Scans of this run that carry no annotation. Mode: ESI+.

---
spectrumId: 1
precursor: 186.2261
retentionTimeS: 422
mz_array: [128.140,130.158,131.160,186.226]
intensity_array: [7,100,10,23]

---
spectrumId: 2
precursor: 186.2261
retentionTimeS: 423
mz_array: [128.143,130.157,131.162,186.222]
intensity_array: [12,100,11,19]

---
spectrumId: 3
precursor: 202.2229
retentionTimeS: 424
mz_array: [100.106,101.113,141.999,142.157,143.156,155.981,159.941]
intensity_array: [89,18,4,100,22,16,12]

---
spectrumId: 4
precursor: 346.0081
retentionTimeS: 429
mz_array: [97.074,98.078,111.092,112.100,116.974,258.016,259.035,302.019,303.015,346.006]
intensity_array: [23,8,13,60,8,11,8,100,12,12]

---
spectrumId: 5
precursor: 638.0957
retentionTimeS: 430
mz_array: [114.048,132.067,160.057,293.095,294.091,319.217,339.006,346.024,488.937,490.935]
intensity_array: [3,14,2,100,18,3,2,4,2,2]

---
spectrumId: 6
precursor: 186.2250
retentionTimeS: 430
mz_array: [99.055,128.139,130.157,131.160,186.223]
intensity_array: [3,12,100,24,40]

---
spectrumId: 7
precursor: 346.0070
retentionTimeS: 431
mz_array: [97.071,99.084,104.067,111.093,112.100,113.101,114.974,258.022,302.021,303.018]
intensity_array: [35,11,8,13,59,16,9,38,100,16]

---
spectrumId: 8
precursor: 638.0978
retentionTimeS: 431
mz_array: [102.050,114.054,132.063,133.070,160.069,293.093,294.099,295.097,373.971,447.678]
intensity_array: [4,7,21,5,4,100,12,4,4,3]

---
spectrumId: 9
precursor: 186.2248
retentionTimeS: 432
mz_array: [128.139,130.156,131.160]
intensity_array: [17,100,12]

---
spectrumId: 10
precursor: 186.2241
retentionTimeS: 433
mz_array: [128.141,129.138,130.156,131.164,144.186,186.223]
intensity_array: [15,2,100,11,2,30]

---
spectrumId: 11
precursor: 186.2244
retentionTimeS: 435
mz_array: [99.052,128.139,130.085,130.157,130.940,131.161,186.221]
intensity_array: [2,11,2,100,3,12,23]

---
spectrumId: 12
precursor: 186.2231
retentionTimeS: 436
mz_array: [99.059,128.142,129.128,130.156,131.162,132.161,132.957,186.219]
intensity_array: [2,11,3,100,3,3,4,30]

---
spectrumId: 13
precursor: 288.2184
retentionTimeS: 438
mz_array: [101.572,101.773,109.665,286.279]
intensity_array: [100,67,47,73]

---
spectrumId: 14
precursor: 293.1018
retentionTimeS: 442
mz_array: [91.044,102.050,110.065,114.051,115.960,123.077,132.060,133.061,133.962,134.045]
intensity_array: [13,23,6,44,30,10,100,7,27,8]

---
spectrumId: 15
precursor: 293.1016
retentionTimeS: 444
mz_array: [102.050,103.061,115.052,115.978,132.063,133.054,133.964,160.051,160.132,161.055]
intensity_array: [13,9,12,10,100,3,6,23,3,8]

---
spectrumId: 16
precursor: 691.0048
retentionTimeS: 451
mz_array: [346.002,347.011,349.014,366.090,444.059,585.026,603.043,647.027,648.021,649.025]
intensity_array: [54,54,45,25,22,38,41,100,36,38]

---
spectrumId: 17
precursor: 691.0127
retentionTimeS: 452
mz_array: [208.992,302.027,322.944,346.992,601.043,603.041,606.036,645.020,647.028,648.015]
intensity_array: [23,24,24,29,23,100,24,34,96,44]

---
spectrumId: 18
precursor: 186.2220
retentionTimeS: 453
mz_array: [91.047,99.058,101.025,126.871,128.070,128.136,130.005,130.156,131.158,165.165]
intensity_array: [6,15,2,5,4,5,2,100,21,2]

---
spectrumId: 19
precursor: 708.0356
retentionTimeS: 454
mz_array: [304.025,346.003,603.032,604.059,645.018,647.027,648.024,691.009,692.018,693.012]
intensity_array: [12,10,24,10,13,100,38,75,26,12]

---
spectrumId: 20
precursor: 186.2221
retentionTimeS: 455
mz_array: [97.048,116.970,118.963,128.136,130.157,131.158,178.836,186.219]
intensity_array: [6,3,5,10,100,13,6,55]

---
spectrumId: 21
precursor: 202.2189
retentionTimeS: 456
mz_array: [83.169,100.107,102.240,142.168]
intensity_array: [4,31,10,100]

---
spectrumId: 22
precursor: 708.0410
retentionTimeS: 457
mz_array: [302.026,345.998,585.019,603.029,645.022,647.017,648.013,689.005,690.997,692.012]
intensity_array: [18,8,8,14,8,100,23,14,48,12]

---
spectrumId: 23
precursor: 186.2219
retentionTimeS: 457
mz_array: [97.042,99.055,113.964,114.952,128.138,130.157,131.160,181.222]
intensity_array: [3,7,4,6,9,100,19,5]

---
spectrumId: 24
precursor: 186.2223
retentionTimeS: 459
mz_array: [130.155,131.160,163.116,186.220]
intensity_array: [100,14,4,48]

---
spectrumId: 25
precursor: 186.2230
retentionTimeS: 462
mz_array: [97.041,117.068,129.135,129.827,130.063,130.157,130.922,131.014,131.163,180.067]
intensity_array: [6,10,9,9,2,100,2,3,14,6]

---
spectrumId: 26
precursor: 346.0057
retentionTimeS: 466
mz_array: [97.074,98.078,99.086,111.084,112.100,113.100,258.025,302.020,303.015,346.005]
intensity_array: [33,15,11,14,96,23,22,100,14,15]

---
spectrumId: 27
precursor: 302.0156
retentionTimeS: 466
mz_array: [77.038,105.066,116.937,254.124,255.113,284.117,284.944,285.115,286.136,299.115]
intensity_array: [6,24,21,27,23,51,5,100,14,28]

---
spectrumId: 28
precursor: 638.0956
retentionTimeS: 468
mz_array: [114.051,132.068,160.051,189.131,293.098,294.099,302.045,346.127,347.015,534.449]
intensity_array: [16,13,6,6,100,13,4,4,6,4]

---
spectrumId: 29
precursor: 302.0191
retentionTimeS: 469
mz_array: [99.043,104.048,143.069,153.083,268.123,282.274,284.114,285.120,286.131,300.265]
intensity_array: [13,11,16,10,9,13,39,100,11,10]

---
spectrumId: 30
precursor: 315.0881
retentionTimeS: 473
mz_array: [95.066,128.148,131.076,150.092,256.092,269.128,270.146,287.133,288.152,298.237]
intensity_array: [54,53,42,51,47,43,59,100,77,49]

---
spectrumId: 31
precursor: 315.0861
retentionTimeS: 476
mz_array: [70.086,104.045,109.022,115.025,121.097,122.053,253.139,258.160,297.120,315.088]
intensity_array: [4,4,5,5,7,6,4,4,5,100]

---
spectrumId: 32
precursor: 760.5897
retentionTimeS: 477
mz_array: [102.054,110.077,120.078,129.097,376.163,507.247,719.886,757.600,758.576,760.589]
intensity_array: [17,23,40,33,15,13,14,13,61,100]

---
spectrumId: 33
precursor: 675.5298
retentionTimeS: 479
mz_array: [104.105,125.007,184.081,283.039,293.096,331.050,414.291,463.931,654.823,657.560]
intensity_array: [50,42,45,28,100,49,26,23,24,42]

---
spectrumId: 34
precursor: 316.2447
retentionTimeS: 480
mz_array: [128.937,257.201,258.192,263.177,269.103,272.045,297.138,298.204,302.252,316.245]
intensity_array: [5,4,4,4,6,7,5,7,7,100]

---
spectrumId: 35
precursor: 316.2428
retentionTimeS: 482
mz_array: [94.069,105.065,255.105,257.206,260.936,297.108,299.127,302.086,314.296,316.246]
intensity_array: [11,10,10,13,16,21,12,12,9,100]

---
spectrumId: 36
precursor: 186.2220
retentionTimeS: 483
mz_array: [116.052,117.976,125.961,127.087,128.136,130.092,130.159,186.221]
intensity_array: [14,12,13,14,14,5,100,20]

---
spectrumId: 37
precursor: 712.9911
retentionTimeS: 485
mz_array: [303.022,345.997,366.197,398.907,520.987,597.184,643.021,649.023,667.037,669.017]
intensity_array: [58,100,54,55,73,58,72,93,72,73]

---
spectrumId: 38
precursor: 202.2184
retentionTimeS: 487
mz_array: [100.106,129.035,142.156,153.006]
intensity_array: [30,4,100,3]

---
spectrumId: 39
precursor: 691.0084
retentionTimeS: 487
mz_array: [114.125,290.059,315.077,346.021,347.016,604.008,647.016,648.019,688.498,691.008]
intensity_array: [20,22,27,31,33,23,100,36,22,20]

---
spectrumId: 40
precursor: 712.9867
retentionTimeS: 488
mz_array: [323.998,346.022,354.927,368.042,606.989,625.003,648.998,669.008,670.030,694.009]
intensity_array: [40,52,36,38,37,41,67,100,74,55]

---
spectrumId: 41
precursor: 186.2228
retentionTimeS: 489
mz_array: [98.967,104.976,116.959,126.998,128.147,130.156,131.159]
intensity_array: [6,4,11,15,12,100,4]

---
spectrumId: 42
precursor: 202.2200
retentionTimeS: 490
mz_array: [100.116,101.925,130.155,142.154,143.171]
intensity_array: [32,4,13,100,27]

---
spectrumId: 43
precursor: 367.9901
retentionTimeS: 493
mz_array: [91.048,93.069,264.993,281.985,282.988,323.805,324.004,327.186,344.876,366.274]
intensity_array: [29,20,55,22,24,20,100,22,20,38]

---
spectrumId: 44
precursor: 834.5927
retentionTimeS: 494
mz_array: [91.008,120.080,129.103,271.141,355.164,363.174,452.311,734.956,747.597,834.592]
intensity_array: [76,98,78,74,85,78,93,80,76,100]

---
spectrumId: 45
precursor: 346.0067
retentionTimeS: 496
mz_array: [95.053,97.074,99.078,111.088,112.099,258.029,259.036,300.031,302.020,303.011]
intensity_array: [7,25,9,10,54,29,7,7,100,14]

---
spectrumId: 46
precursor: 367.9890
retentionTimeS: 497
mz_array: [48.927,110.092,124.995,208.162,257.223,264.991,295.967,322.009,324.008,352.080]
intensity_array: [28,36,32,29,39,100,26,58,98,28]

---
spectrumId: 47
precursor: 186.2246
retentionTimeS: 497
mz_array: [98.977,116.968,130.159]
intensity_array: [11,9,100]

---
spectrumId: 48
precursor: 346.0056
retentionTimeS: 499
mz_array: [96.058,97.072,112.097,113.099,143.081,143.980,258.023,259.025,302.021,303.025]
intensity_array: [5,17,86,15,5,5,22,5,100,16]

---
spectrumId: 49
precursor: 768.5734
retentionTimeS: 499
mz_array: [120.074,125.002,129.103,462.033,532.195,583.447,653.035,675.367,693.071,768.580]
intensity_array: [10,9,10,10,9,11,13,16,11,100]

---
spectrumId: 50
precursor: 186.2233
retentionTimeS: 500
mz_array: [128.142,130.156,131.155,186.222]
intensity_array: [10,100,16,41]

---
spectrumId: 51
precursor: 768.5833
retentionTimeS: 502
mz_array: [98.084,105.069,120.080,264.280,457.029,466.232,625.521,626.519,725.617,768.578]
intensity_array: [15,15,30,14,15,23,16,15,17,100]

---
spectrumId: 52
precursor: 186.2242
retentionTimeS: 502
mz_array: [130.159,131.158,132.028]
intensity_array: [100,33,3]

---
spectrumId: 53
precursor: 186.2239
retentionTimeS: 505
mz_array: [100.418,130.157,132.419,133.222,142.148,174.748,178.349,186.220]
intensity_array: [11,100,6,5,10,5,3,36]

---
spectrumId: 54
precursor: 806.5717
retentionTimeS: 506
mz_array: [98.979,107.077,124.994,184.070,389.973,423.736,480.199,589.219,636.007,775.958]
intensity_array: [94,66,88,88,100,67,81,72,75,75]

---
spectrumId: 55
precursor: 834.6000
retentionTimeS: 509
mz_array: [98.979,104.114,291.204,341.288,560.530,575.477,577.520,651.342,748.993,834.589]
intensity_array: [19,25,22,21,21,35,35,23,21,100]

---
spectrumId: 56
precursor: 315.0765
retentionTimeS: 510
mz_array: [211.823,236.058,249.944,262.206,268.085,313.307,315.075]
intensity_array: [7,13,10,12,9,20,100]

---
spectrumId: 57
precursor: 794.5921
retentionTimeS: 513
mz_array: [124.994,345.999,347.008,450.274,525.947,559.041,655.565,675.533,703.002,794.598]
intensity_array: [33,47,34,25,26,25,30,22,22,100]

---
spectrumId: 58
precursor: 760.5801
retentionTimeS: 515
mz_array: [104.102,124.998,184.074,271.221,286.161,315.088,327.008,757.611,758.574,760.581]
intensity_array: [3,10,16,2,1,1,1,2,43,100]

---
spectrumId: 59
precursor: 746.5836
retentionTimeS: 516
mz_array: [104.101,361.257,392.290,603.520,605.543,606.558,647.017,691.027,738.054,744.576]
intensity_array: [24,28,31,27,61,42,59,40,28,100]

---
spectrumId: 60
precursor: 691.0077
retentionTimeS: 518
mz_array: [113.113,302.021,324.000,344.010,367.112,383.960,603.052,647.010,649.046,688.463]
intensity_array: [37,60,46,35,34,40,50,100,46,74]

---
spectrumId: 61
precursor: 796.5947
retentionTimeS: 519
mz_array: [112.073,184.077,262.276,297.315,391.388,398.982,519.418,656.685,658.594,781.566]
intensity_array: [67,67,98,100,100,79,63,75,65,75]

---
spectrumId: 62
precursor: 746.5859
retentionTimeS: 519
mz_array: [113.109,293.099,359.257,605.539,606.538,607.535,647.045,692.006,744.573,746.593]
intensity_array: [8,11,23,31,10,13,10,11,39,100]

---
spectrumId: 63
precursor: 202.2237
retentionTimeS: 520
mz_array: [71.983,100.107,101.114,103.027,142.159,143.150]
intensity_array: [7,65,27,3,100,17]

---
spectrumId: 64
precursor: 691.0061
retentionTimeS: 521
mz_array: [86.089,182.963,302.037,305.135,346.011,505.327,573.008,647.032,648.017,688.439]
intensity_array: [24,23,20,19,63,21,35,100,36,28]

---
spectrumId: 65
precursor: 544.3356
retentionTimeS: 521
mz_array: [104.101,112.092,184.086,336.175,466.302,475.939,478.324,506.223,530.193,544.336]
intensity_array: [48,25,25,25,30,40,31,25,25,100]

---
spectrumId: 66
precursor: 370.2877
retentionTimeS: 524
mz_array: [165.166,236.007,262.247,264.984,280.000,312.058,312.209,348.013,355.217,368.410]
intensity_array: [37,46,30,100,38,43,31,31,31,36]

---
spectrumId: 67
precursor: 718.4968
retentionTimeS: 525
mz_array: [124.998,156.078,280.957,422.271,439.350,575.499,576.513,715.746,716.484,718.501]
intensity_array: [15,7,8,8,9,17,16,8,63,100]

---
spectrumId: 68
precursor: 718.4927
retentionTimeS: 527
mz_array: [86.092,125.002,184.077,346.023,370.179,443.342,575.488,576.502,647.012,716.479]
intensity_array: [24,22,23,29,20,22,100,20,22,87]

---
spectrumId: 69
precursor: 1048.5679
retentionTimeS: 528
mz_array: [529.081,530.073,666.472,675.542,703.577,704.583,726.558,758.559,1030.546,1031.551]
intensity_array: [100,30,24,14,38,30,22,22,38,56]

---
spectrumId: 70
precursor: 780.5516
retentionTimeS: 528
mz_array: [125.004,184.091,413.234,437.195,464.198,520.395,744.984,754.576,763.963,780.542]
intensity_array: [34,24,17,24,10,11,12,16,10,100]

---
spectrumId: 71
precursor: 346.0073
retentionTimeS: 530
mz_array: [95.058,97.074,111.087,112.098,113.956,258.030,301.025,302.022,303.020,326.251]
intensity_array: [8,30,21,58,8,17,13,100,31,7]

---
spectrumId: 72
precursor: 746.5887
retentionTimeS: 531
mz_array: [124.996,308.287,359.247,415.201,605.539,606.552,609.518,743.556,744.551,746.597]
intensity_array: [9,9,13,18,11,21,9,12,27,100]

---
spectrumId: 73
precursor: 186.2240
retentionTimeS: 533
mz_array: [102.090,116.967,129.154,130.158,131.168]
intensity_array: [8,10,15,100,11]

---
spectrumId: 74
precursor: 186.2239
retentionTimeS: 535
mz_array: [100.097,129.888,130.158,131.162]
intensity_array: [11,4,100,42]

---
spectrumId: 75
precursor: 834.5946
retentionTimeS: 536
mz_array: [95.077,98.976,124.996,125.130,293.168,575.499,576.501,577.511,734.488,834.597]
intensity_array: [14,12,24,13,12,80,23,51,12,100]

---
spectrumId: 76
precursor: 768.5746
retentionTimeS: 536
mz_array: [124.993,184.073,625.530,626.525,627.526,629.557,725.527,734.564,766.535,768.579]
intensity_array: [11,12,15,5,9,5,4,5,3,100]

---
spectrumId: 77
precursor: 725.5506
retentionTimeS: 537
mz_array: [104.105,390.299,586.521,647.043,666.499,667.489,669.023,691.017,692.007,725.551]
intensity_array: [8,9,9,11,16,7,8,7,8,100]

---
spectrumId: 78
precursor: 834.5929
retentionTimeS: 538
mz_array: [112.105,125.002,423.305,575.507,576.502,577.510,675.524,687.801,808.010,834.592]
intensity_array: [21,24,17,37,77,100,21,20,23,78]

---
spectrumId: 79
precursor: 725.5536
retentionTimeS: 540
mz_array: [125.004,337.273,542.468,585.523,647.025,648.026,666.466,691.004,692.015,725.550]
intensity_array: [6,17,7,18,15,6,7,18,8,100]

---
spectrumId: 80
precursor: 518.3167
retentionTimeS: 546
mz_array: [98.980,104.105,105.122,124.994,303.070,493.930,500.310,501.300,516.269,518.324]
intensity_array: [4,35,3,16,3,2,17,3,5,100]

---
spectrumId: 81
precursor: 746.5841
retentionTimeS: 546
mz_array: [111.110,126.005,184.075,364.263,603.529,605.541,609.518,743.512,744.561,746.594]
intensity_array: [3,4,16,4,5,15,4,8,22,100]

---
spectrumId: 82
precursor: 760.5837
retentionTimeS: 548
mz_array: [98.978,104.103,125.001,184.080,623.495,757.604,757.877,758.188,758.572,760.585]
intensity_array: [1,2,8,7,1,2,1,1,35,100]

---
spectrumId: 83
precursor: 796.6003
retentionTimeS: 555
mz_array: [104.106,124.994,295.693,457.214,520.391,655.565,656.555,657.570,788.643,796.612]
intensity_array: [9,37,7,10,7,14,8,9,6,100]

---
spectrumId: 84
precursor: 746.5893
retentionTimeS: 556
mz_array: [104.102,125.000,359.254,605.550,606.542,666.294,743.499,744.562,744.845,746.598]
intensity_array: [8,8,7,25,3,4,9,31,4,100]

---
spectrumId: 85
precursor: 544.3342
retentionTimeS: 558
mz_array: [98.980,104.105,124.999,184.074,185.103,361.270,483.248,484.248,526.330,542.305]
intensity_array: [28,67,100,16,10,12,28,27,23,26]

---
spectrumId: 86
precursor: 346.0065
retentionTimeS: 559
mz_array: [97.073,99.085,112.101,169.963,258.030,258.117,291.216,298.312,302.021,303.024]
intensity_array: [31,19,32,11,37,10,12,10,100,27]

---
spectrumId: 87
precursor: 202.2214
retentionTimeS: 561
mz_array: [87.977,100.104,101.114,142.162,142.823,142.932,146.146,155.975,158.100,159.087]
intensity_array: [3,46,22,100,6,3,11,10,10,11]

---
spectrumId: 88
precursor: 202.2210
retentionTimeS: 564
mz_array: [98.030,98.084,100.108,130.154,142.158,143.173,200.196]
intensity_array: [3,8,33,9,100,15,10]

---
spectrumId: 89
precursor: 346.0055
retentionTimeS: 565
mz_array: [96.082,97.073,111.096,111.983,112.095,113.104,113.969,258.027,302.020,303.009]
intensity_array: [12,27,21,17,42,14,15,21,100,26]

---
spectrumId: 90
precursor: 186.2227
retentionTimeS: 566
mz_array: [128.149,130.156,131.055,131.157,186.222]
intensity_array: [31,100,6,14,75]

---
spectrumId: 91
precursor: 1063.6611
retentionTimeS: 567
mz_array: [104.107,184.076,483.250,520.339,521.335,526.334,544.341,545.339,546.366,1063.667]
intensity_array: [100,12,20,92,29,14,72,16,10,99]

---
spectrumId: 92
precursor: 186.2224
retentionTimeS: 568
mz_array: [93.967,128.141,129.145,130.064,130.156,131.177,186.221]
intensity_array: [10,26,10,2,100,12,24]

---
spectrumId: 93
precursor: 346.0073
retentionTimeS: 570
mz_array: [95.057,97.079,107.951,111.095,112.098,114.931,258.027,302.019,303.025,343.043]
intensity_array: [16,15,16,40,100,18,18,82,40,15]

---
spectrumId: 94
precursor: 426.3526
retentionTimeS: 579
mz_array: [97.100,111.082,139.106,283.180,284.196,367.270,369.398,375.385,424.326,426.357]
intensity_array: [2,2,2,4,2,11,2,2,2,100]

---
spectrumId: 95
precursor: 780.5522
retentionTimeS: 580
mz_array: [95.083,104.114,124.998,143.011,184.074,389.297,518.325,639.556,641.571,780.560]
intensity_array: [4,10,20,4,6,5,4,7,6,100]

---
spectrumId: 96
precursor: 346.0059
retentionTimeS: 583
mz_array: [98.072,98.980,111.098,112.101,115.982,258.035,265.261,302.021,303.039,346.009]
intensity_array: [23,30,34,100,17,18,15,73,26,24]

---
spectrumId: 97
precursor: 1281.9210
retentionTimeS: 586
mz_array: [104.104,184.079,496.338,497.341,784.578,786.595,787.597,788.603,1279.909,1281.934]
intensity_array: [16,11,100,30,18,55,25,8,13,39]

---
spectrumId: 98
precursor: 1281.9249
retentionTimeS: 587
mz_array: [104.106,184.076,496.337,497.341,784.584,785.590,786.597,787.602,1279.916,1281.929]
intensity_array: [16,13,100,27,14,9,52,23,13,42]

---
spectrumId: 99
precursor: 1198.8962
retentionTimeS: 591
mz_array: [104.104,184.079,478.329,496.342,497.344,703.567,704.549,786.608,809.545,1198.901]
intensity_array: [24,20,9,94,25,25,8,6,5,100]

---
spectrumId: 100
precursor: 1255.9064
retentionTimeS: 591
mz_array: [104.104,184.076,496.340,497.337,498.341,758.563,760.582,761.578,1253.914,1255.916]
intensity_array: [12,7,100,24,7,13,46,24,10,47]

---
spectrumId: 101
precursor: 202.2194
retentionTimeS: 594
mz_array: [98.092,100.110,102.094,128.131,142.157,143.160,202.219]
intensity_array: [7,71,9,8,100,34,8]

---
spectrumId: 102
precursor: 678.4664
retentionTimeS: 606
mz_array: [104.105,124.997,346.005,544.318,600.460,605.622,661.414,675.532,676.461,678.468]
intensity_array: [6,5,4,4,4,3,6,6,24,100]

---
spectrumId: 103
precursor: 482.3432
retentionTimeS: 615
mz_array: [97.077,98.979,104.108,124.996,166.076,310.310,341.303,342.316,429.319,480.350]
intensity_array: [5,31,55,30,5,14,100,26,5,19]

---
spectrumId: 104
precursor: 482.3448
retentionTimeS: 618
mz_array: [98.978,104.109,106.870,125.028,283.721,311.322,341.302,342.312,421.271,480.352]
intensity_array: [8,39,4,4,4,4,100,14,5,6]

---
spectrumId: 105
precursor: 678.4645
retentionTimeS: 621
mz_array: [124.991,184.092,252.026,367.983,537.446,638.163,662.479,675.549,676.447,676.718]
intensity_array: [36,8,7,6,7,12,6,15,100,7]

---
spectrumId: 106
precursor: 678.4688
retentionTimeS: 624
mz_array: [104.099,124.993,184.078,341.410,551.325,562.272,615.675,661.452,676.456,678.467]
intensity_array: [2,7,4,2,2,2,2,3,13,100]

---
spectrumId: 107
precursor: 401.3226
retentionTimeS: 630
mz_array: [91.048,95.081,98.092,277.211,278.214,281.204,295.225,347.289,348.303,365.306]
intensity_array: [18,29,19,71,14,13,100,13,13,18]

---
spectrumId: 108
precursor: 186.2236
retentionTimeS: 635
mz_array: [116.967,128.145,130.164,130.855,131.160,164.119]
intensity_array: [40,24,100,17,49,11]

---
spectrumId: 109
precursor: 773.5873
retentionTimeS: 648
mz_array: [91.050,98.973,124.994,184.141,261.016,465.196,572.800,579.054,680.461,773.586]
intensity_array: [8,7,21,8,9,8,8,7,7,100]

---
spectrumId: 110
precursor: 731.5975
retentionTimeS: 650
mz_array: [86.088,98.980,104.106,124.996,184.074,550.623,713.569,717.481,729.588,731.596]
intensity_array: [5,10,13,26,18,3,5,9,72,100]

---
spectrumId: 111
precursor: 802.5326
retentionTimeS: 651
mz_array: [123.111,124.996,146.988,184.077,599.487,619.474,744.464,746.466,755.980,802.541]
intensity_array: [15,11,9,20,10,15,14,15,13,100]

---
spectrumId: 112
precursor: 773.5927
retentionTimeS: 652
mz_array: [97.059,104.103,124.995,184.077,376.103,390.264,573.565,635.539,756.564,773.587]
intensity_array: [7,7,20,14,8,9,9,8,10,100]

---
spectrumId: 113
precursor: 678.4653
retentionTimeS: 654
mz_array: [125.006,342.159,371.743,534.492,659.428,661.427,662.448,675.455,676.455,678.467]
intensity_array: [3,2,2,2,2,5,3,7,25,100]

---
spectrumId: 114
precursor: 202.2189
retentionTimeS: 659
mz_array: [100.029,100.110,101.113,102.086,128.145,142.156,143.054,143.161,146.140]
intensity_array: [4,62,6,8,5,100,4,29,5]

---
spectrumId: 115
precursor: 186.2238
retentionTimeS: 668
mz_array: [109.004,111.083,128.144,130.157,131.160,131.983]
intensity_array: [10,11,17,100,21,7]

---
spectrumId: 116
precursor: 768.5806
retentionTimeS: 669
mz_array: [91.049,93.064,104.097,124.997,624.492,625.519,626.522,627.534,766.529,768.583]
intensity_array: [4,3,3,7,4,37,19,10,17,100]

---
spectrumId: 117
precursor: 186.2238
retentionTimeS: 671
mz_array: [127.131,130.159,131.044,131.172,132.157,132.997,135.864,186.228]
intensity_array: [14,100,8,26,14,8,4,13]

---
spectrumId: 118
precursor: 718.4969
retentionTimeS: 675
mz_array: [124.996,184.072,503.312,575.498,576.531,701.453,703.468,715.503,716.493,718.501]
intensity_array: [4,9,3,3,2,6,2,3,35,100]

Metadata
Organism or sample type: Homo sapiens
Acquired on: micrOTOF-Q II
Study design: Metabolomics and lipidomics of cells infected with SARS-CoV-2 to find biomarkers of the inflammatory condition.
Sample: method: HPLC-MS, micrOTOF-Q II
Dataset: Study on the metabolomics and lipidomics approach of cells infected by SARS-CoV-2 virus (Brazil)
